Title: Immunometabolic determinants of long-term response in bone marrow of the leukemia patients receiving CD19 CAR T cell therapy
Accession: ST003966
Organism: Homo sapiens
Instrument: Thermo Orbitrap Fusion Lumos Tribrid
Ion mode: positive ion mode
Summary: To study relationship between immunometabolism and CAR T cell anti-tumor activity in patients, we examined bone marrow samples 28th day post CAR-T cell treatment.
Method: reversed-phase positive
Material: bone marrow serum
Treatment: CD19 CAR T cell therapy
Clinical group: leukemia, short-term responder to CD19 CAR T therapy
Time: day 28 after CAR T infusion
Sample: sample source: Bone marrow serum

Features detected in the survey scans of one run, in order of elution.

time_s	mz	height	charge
452	1106.2606	4.0e6	-
452	920.0681	3.5e6	-
452	919.7817	3.3e6	-
452	850.0798	3.3e6	-
452	947.6519	2.9e6	-
452	603.5996	2.6e6	-
452	664.4609	2.4e6	-
452	919.4942	2.4e6	-
452	805.4354	1.8e6	-
452	920.3543	9.4e5	-
452	943.1551	5.5e6	-
452	288.2173	5.1e6	-
452	974.8116	4.6e6	-
452	1096.1622	4.2e6	2
452	974.9227	4.2e6	-
452	737.2867	4.0e6	-
452	1105.7609	3.4e6	3
452	1185.0521	2.6e6	-
452	1253.4708	2.6e6	-
452	603.6911	2.4e6	-
452	1199.0733	1.9e6	-
452	1176.4361	1.6e6	-
452	1176.5642	1.5e6	-
453	943.2553	5.4e6	-
453	1253.0417	5.3e6	-
453	542.1500	4.2e6	-
453	1252.8985	4.0e6	-
453	1253.1850	3.9e6	-
453	943.3554	3.6e6	-
453	1096.9152	3.5e6	-
453	1235.2099	3.1e6	-
453	1183.8124	2.7e6	-
453	1253.3279	2.6e6	-
453	1177.9411	2.6e6	-
453	1097.0386	2.4e6	-
453	1183.4389	2.3e6	-
453	1185.4299	2.3e6	-
453	1198.8220	2.2e6	-
453	942.7544	2.1e6	-
453	1047.1692	2.0e6	-
453	130.9515	1.9e6	-
453	1183.6899	1.9e6	-
453	1185.8150	1.5e6	-
453	1253.7626	1.5e6	-
453	1184.3128	1.4e6	-
453	1183.3120	8.5e5	-
453	1079.6237	4.6e6	-
453	1183.5655	2.9e6	-
453	1220.3255	2.2e6	-
453	1198.6960	2.1e6	-
453	1235.4588	2.1e6	-
453	1052.6124	2.0e6	-
453	1213.0738	1.9e6	-
453	1198.9472	1.7e6	-
453	1235.7105	1.6e6	-
453	1217.4468	1.3e6	-
453	1213.3234	1.1e6	-
453	1084.9575	9.5e5	-
453	311.1652	8.8e5	-
454	971.9634	4.1e6	2
454	972.3637	3.8e6	-
454	1220.0750	3.4e6	-
454	1219.9518	2.8e6	-
454	1220.2020	2.7e6	-
454	1235.3346	2.5e6	-
454	1212.8249	2.4e6	-
454	1206.0729	2.2e6	-
454	1206.1973	1.9e6	-
454	1221.5662	1.7e6	-
454	1235.0828	1.7e6	-
454	1205.9481	1.7e6	-
454	1220.4513	2.0e6	-
454	992.5874	9.0e5	-
455	464.1916	3.8e6	-
456	333.1447	2.5e6	-
457	143.0396	7.1e5	-
457	295.1521	6.9e5	-
457	154.9902	6.5e5	-
458	137.9873	9.6e5	-
459	169.9773	1.3e6	-
459	154.1226	1.1e6	-
459	166.1121	8.2e5	-
459	294.2066	2.7e6	-
459	331.2170	1.6e6	-
459	217.1047	6.7e5	-
460	125.0510	3.3e6	-
460	126.0588	2.2e6	-
460	139.9879	1.0e6	-
460	1209.5202	8.3e5	-
461	458.3325	8.4e5	-
461	271.1724	9.7e5	-
461	278.1386	7.7e5	-
462	1184.3393	1.1e6	-
462	967.7581	9.5e5	-
462	1184.2142	8.3e5	-
462	1106.0078	7.8e5	-
462	167.0128	6.8e5	-
462	195.1380	6.2e5	-
462	502.3586	1.1e6	-
462	145.0352	1.1e6	-
462	125.9862	1.1e6	-
462	123.0804	1.0e6	-
462	1220.5975	9.5e5	-
462	1162.6845	7.2e5	-
463	558.1439	1.6e6	-
463	530.1494	1.6e6	-
465	279.1052	3.8e6	-
465	546.3849	1.1e6	-
465	115.9640	6.6e5	-
465	1297.6419	2.1e6	-
465	1297.4991	1.2e6	-
465	1277.0639	9.3e5	-
466	1122.0465	2.6e6	-
466	1273.7754	2.0e6	-
466	141.6100	1.5e6	-
466	141.6259	1.5e6	-
466	1282.0542	1.5e6	-
466	1122.2970	1.1e6	-
466	1281.9074	1.0e6	-
466	1277.4907	9.6e5	-
466	123.9089	9.2e5	-
466	1122.1740	9.0e5	-
466	1266.2049	8.1e5	-
466	1272.2026	7.3e5	-
466	1119.9282	6.9e5	2
466	1298.2143	6.2e5	-
466	178.2897	5.4e6	-
466	1486.2385	4.1e6	3
466	1135.6878	2.0e6	-
466	1272.3522	1.8e6	-
466	1486.0685	1.7e6	3
466	1120.1786	1.6e6	-
466	1297.7842	1.6e6	-
466	1297.9274	1.6e6	-
466	141.5941	1.4e6	-
466	1113.2991	1.1e6	-
466	1120.5545	1.0e6	-
466	1120.6783	8.6e5	-
466	1280.6321	8.2e5	-
466	1272.4859	8.2e5	-
467	1280.4917	1.4e6	-
467	1121.9199	1.2e6	-
467	318.1912	1.1e6	-
467	363.2166	4.7e6	-
467	111.0202	1.5e6	-
467	1280.2020	1.3e6	-
467	323.1467	7.5e5	-
468	1173.1571	4.8e6	-
468	1026.3892	4.0e6	-
468	1172.7270	3.5e6	-
468	1172.5841	3.4e6	-
468	1173.3011	2.8e6	-
468	1368.5188	2.8e6	-
468	1026.5142	2.8e6	-
468	1026.6392	2.7e6	-
468	1026.2632	2.1e6	-
468	1368.3651	1.8e6	-
468	269.1568	1.2e6	-
468	590.4112	1.1e6	-
468	100.5099	7.0e5	-
469	1172.8712	4.5e6	-
469	246.2428	4.4e6	-
469	1172.4409	1.4e6	-
469	366.1172	1.1e6	-
469	634.4372	1.1e6	-
469	257.1931	7.8e5	-
470	1104.0616	5.3e6	2
470	981.6128	5.1e6	-
470	981.5016	4.7e6	3
470	1104.6895	4.2e6	-
470	981.9470	4.1e6	-
470	1261.9294	2.5e6	-
470	202.2166	1.7e6	-
470	523.3587	1.4e6	-
470	982.0592	2.7e6	-
470	959.6020	2.6e6	-
471	1267.9283	5.3e6	-
471	1268.0727	4.5e6	-
471	1108.9344	4.2e6	1
471	1079.3026	2.8e6	-
471	1267.3535	4.5e6	-
471	778.2642	3.8e6	-
472	1267.7854	4.9e6	-
472	882.3501	4.7e6	-
472	982.1675	4.3e6	-
472	314.2328	3.8e6	-
472	1105.0578	3.1e6	-
473	1096.5588	5.1e6	-
473	122.4649	4.1e6	-
473	122.4510	3.7e6	-
473	122.4788	3.3e6	-
473	1086.6790	5.5e6	-
473	1265.2117	4.7e6	-
473	1106.9378	3.7e6	-
474	1240.7750	4.4e6	1
474	984.2808	4.4e6	-
474	984.3883	3.8e6	-
474	984.6140	2.7e6	-
477	162.9981	1.5e6	-
477	158.0028	9.4e5	-
477	1082.9379	5.3e6	-
477	1237.6435	4.4e6	-
477	1083.0629	4.0e6	-
477	1237.3565	2.9e6	-
477	1237.4986	2.6e6	-
477	1237.9289	2.1e6	-
477	1105.1844	1.1e6	-
477	1254.2069	1.1e6	-
478	1082.8120	4.1e6	2
478	1082.6862	2.3e6	2
478	1083.4378	1.9e6	-
478	235.1807	1.8e6	-
478	962.7233	1.7e6	-
478	1083.5623	1.4e6	-
478	1253.7756	1.3e6	-
478	1254.0633	1.3e6	-
478	1253.6334	1.2e6	-
478	269.1569	1.1e6	-
478	1262.9194	9.7e5	-
478	271.1724	8.9e5	-
478	113.9636	1.4e6	-
478	111.0202	1.4e6	-
478	195.1227	1.2e6	-
478	516.3743	6.8e5	-
478	102.0338	6.6e5	-
479	190.9931	1.7e6	-
479	311.1470	8.5e5	-
479	126.1364	7.4e5	-
480	604.4273	1.2e6	-
480	560.4008	8.7e5	-
481	125.9862	1.0e6	-
481	518.3219	7.1e5	-
481	139.9821	1.3e6	-
481	139.9878	1.0e6	-
482	257.1932	1.5e6	-
482	169.9773	1.2e6	-
482	128.9507	1.2e6	-
482	137.9874	7.7e5	-
484	1449.7493	5.6e6	-
484	915.9474	5.4e6	-
484	1097.5005	5.4e6	-
484	1097.3131	5.2e6	-
484	1156.5907	5.1e6	-
484	1242.8555	5.0e6	-
484	1087.6862	4.4e6	-
484	1448.9092	4.3e6	3
484	1023.8219	4.0e6	-
484	1337.5302	3.7e6	-
484	1243.6369	3.7e6	2
484	1089.1833	3.3e6	-
484	1086.0551	2.9e6	-
484	1032.9421	2.8e6	-
484	1338.4558	2.6e6	-
484	1158.2649	2.4e6	-
484	1082.5554	2.3e6	-
484	1156.6660	2.1e6	-
484	1089.5599	1.8e6	-
484	1338.2267	5.4e6	1
484	1438.4886	5.1e6	-
484	966.2193	4.5e6	-
484	959.3856	4.4e6	-
484	1170.3990	4.1e6	-
484	1023.7049	4.0e6	-
484	1086.7452	3.8e6	1
484	1338.1493	3.7e6	-
484	1159.1954	3.7e6	-
484	1328.0686	3.4e6	-
484	1097.2488	3.3e6	-
484	1338.3812	3.3e6	-
484	959.2173	3.0e6	3
484	1160.7309	2.8e6	-
484	1023.7668	2.1e6	-
484	1244.2106	1.8e6	-
484	1097.4390	1.7e6	-
484	1033.0012	1.6e6	-
484	1170.1994	1.6e6	3
485	1232.9934	5.1e6	-
485	1079.3700	4.9e6	-
485	1338.3006	4.7e6	-
485	1232.9188	4.6e6	-
485	1086.3713	4.4e6	-
485	1079.4951	4.2e6	-
485	1170.2632	4.1e6	3
485	1162.3955	3.8e6	-
485	1089.6207	3.7e6	-
485	1078.9299	3.5e6	2
485	1233.4947	3.3e6	-
485	1022.2322	3.2e6	-
485	1089.9393	2.9e6	-
485	1029.2982	2.4e6	-
485	1086.4960	2.1e6	-
485	1161.1939	2.1e6	-
485	1015.6416	4.8e6	-
485	1150.9933	4.6e6	3
485	1438.6577	3.9e6	-
485	1233.3514	3.9e6	-
485	1032.7046	3.4e6	-
485	1162.4629	2.6e6	-
486	1025.5276	2.2e6	-
486	1162.3290	2.2e6	-
486	1161.9275	1.9e6	-
486	1152.2581	1.8e6	-
488	235.1807	1.7e6	-
488	137.9874	7.5e5	-
489	1243.0723	9.5e5	-
490	139.0753	4.3e6	-
490	1015.9922	8.0e5	-
492	244.1908	4.1e6	-
492	1151.2579	8.0e5	-
492	338.1224	5.5e6	-
492	334.1861	9.2e5	-
493	1079.3669	1.1e6	-
493	125.9862	9.5e5	-
493	1327.9932	7.0e5	-
493	1232.9900	1.0e6	-
494	1087.6835	9.1e5	-
494	1449.4929	8.2e5	-
495	315.1342	2.7e6	-
496	214.2529	1.0e6	-
496	618.4425	7.4e5	-
497	750.5207	9.0e5	-
497	662.4688	8.1e5	-
497	706.4950	7.8e5	-
497	145.0352	8.3e5	-
498	284.9612	1.9e6	-
498	214.1801	1.7e6	-
498	1142.3447	1.7e6	-
498	286.9583	1.3e6	-
498	1015.5242	7.8e5	-
498	1142.0921	7.1e5	-
498	412.2848	2.0e6	-
498	466.3161	1.8e6	-
498	1142.2193	1.2e6	-
498	1142.4675	9.3e5	-
498	1161.1264	7.3e5	-
499	414.3004	3.9e6	-
499	342.2639	3.4e6	-
499	190.9931	1.3e6	-
499	450.3200	1.2e6	-
500	230.2480	3.3e6	-
500	525.3300	8.1e5	-
501	1449.0721	1.2e6	-
502	181.0860	3.3e6	-
502	223.0966	1.9e6	-
502	290.2692	4.9e6	-
503	439.1886	2.0e6	-
503	544.3380	1.0e6	-
503	302.1965	7.6e5	-
503	167.0128	6.5e5	-
503	616.1765	2.3e6	-
503	1242.0615	6.9e5	-
504	186.9563	1.7e6	-
504	1023.4115	9.2e5	-
505	315.1342	2.7e6	-
505	169.9773	1.2e6	-
505	261.1097	7.8e5	-
506	127.0666	4.0e6	-
506	127.0353	2.2e6	-
506	178.2891	1.8e6	-
506	1449.2409	1.1e6	-
506	257.1931	3.0e6	-
506	1159.3270	9.4e5	-
506	126.0913	8.4e5	-
507	128.9507	1.1e6	-
507	394.1143	2.9e6	-
508	1449.3244	1.0e6	-
509	1159.4590	9.7e5	-
509	102.0338	7.9e5	-
509	567.3897	6.9e5	-
510	457.3245	6.6e5	-
511	583.7568	4.4e6	-
511	356.2796	2.6e6	-
511	239.1827	9.7e5	-
511	295.1703	9.5e5	-
511	479.3371	7.3e5	-
514	256.1808	9.1e5	-
515	278.1387	8.7e5	-
517	518.3217	1.6e6	1
519	437.1488	4.9e6	-
519	250.1778	3.3e6	-
519	451.2304	9.0e5	-
519	193.1587	8.5e5	-
519	175.1482	7.3e5	-
520	534.3164	8.7e5	-
520	211.1692	8.3e5	-
520	255.1775	5.5e6	-
520	586.3587	4.0e6	1
520	633.2555	2.9e6	-
520	279.0934	1.8e6	-
520	569.3321	9.6e5	-
520	508.3582	9.2e5	2
520	269.2112	8.5e5	-
520	533.3111	7.2e5	-
520	552.3848	7.0e5	2
520	530.3714	6.3e5	-
521	589.3022	1.3e6	-
521	464.3324	6.8e5	-
522	591.3168	3.6e6	1
522	394.2952	1.5e6	-
523	486.3640	7.4e5	-
